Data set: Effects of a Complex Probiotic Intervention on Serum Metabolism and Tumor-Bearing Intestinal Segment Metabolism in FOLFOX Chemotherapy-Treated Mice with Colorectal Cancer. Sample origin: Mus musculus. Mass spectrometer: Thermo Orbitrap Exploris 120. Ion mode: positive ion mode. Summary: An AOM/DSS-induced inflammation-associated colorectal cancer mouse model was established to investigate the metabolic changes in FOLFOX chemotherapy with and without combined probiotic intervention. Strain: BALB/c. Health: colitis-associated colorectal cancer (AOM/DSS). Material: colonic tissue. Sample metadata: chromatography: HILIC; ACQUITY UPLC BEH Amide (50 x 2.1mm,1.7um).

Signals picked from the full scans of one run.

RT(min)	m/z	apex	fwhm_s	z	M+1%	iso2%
1.89	113.412	9.6e5	3	-	-	-
1.90	554.360	1.6e6	4	-	-	-
1.90	468.368	1.4e6	5	-	-	-
1.90	237.123	7.6e5	3	-	-	-
1.91	554.392	3.9e6	4	1	31	-
1.91	104.107	1.9e6	19	-	-	-
1.92	478.330	3.9e6	4	-	-	-
1.92	110.298	3.5e6	3	-	-	-
1.92	532.376	2.8e6	4	1	41	-
1.92	1013.655	2.5e6	3	-	-	-
1.92	124.086	2.4e6	4	-	-	-
1.92	764.422	1.7e6	3	1	47	-
1.92	496.049	1.5e6	5	-	-	-
1.92	999.637	1.5e6	3	-	-	-
1.92	124.210	1.3e6	3	-	-	-
1.92	108.629	1.1e6	3	-	-	-
1.92	980.664	1.1e6	3	-	-	-
1.92	438.318	7.2e5	4	-	-	-
1.92	341.305	6.8e5	4	-	-	-
1.92	384.274	6.5e5	3	-	-	-
1.92	124.083	6.3e5	5	-	-	-
1.92	354.236	4.2e5	3	-	-	-
1.93	504.306	3.7e6	5	1	29	-
1.93	973.622	2.5e6	3	-	-	-
1.93	430.352	1.1e6	3	-	-	-
1.93	312.217	7.2e5	4	-	-	-
1.93	108.405	6.0e5	3	-	-	-
1.93	339.289	6.0e5	4	-	-	-
1.94	546.331	4.1e6	3	1	35	-
1.94	1001.695	3.7e6	3	-	-	-
1.94	532.279	2.6e6	4	1	40	-
1.94	516.305	2.4e6	4	1	28	-
1.94	520.282	2.4e6	5	-	-	-
1.94	492.309	1.4e6	4	-	-	-
1.94	267.134	7.1e5	3	-	-	-
1.94	428.336	5.8e5	3	-	-	-
1.96	949.621	4.0e6	3	1	61	-
1.96	933.586	3.6e6	2	-	-	-
1.96	978.700	2.3e6	3	-	-	-
1.96	138.043	1.0e6	9	-	-	-
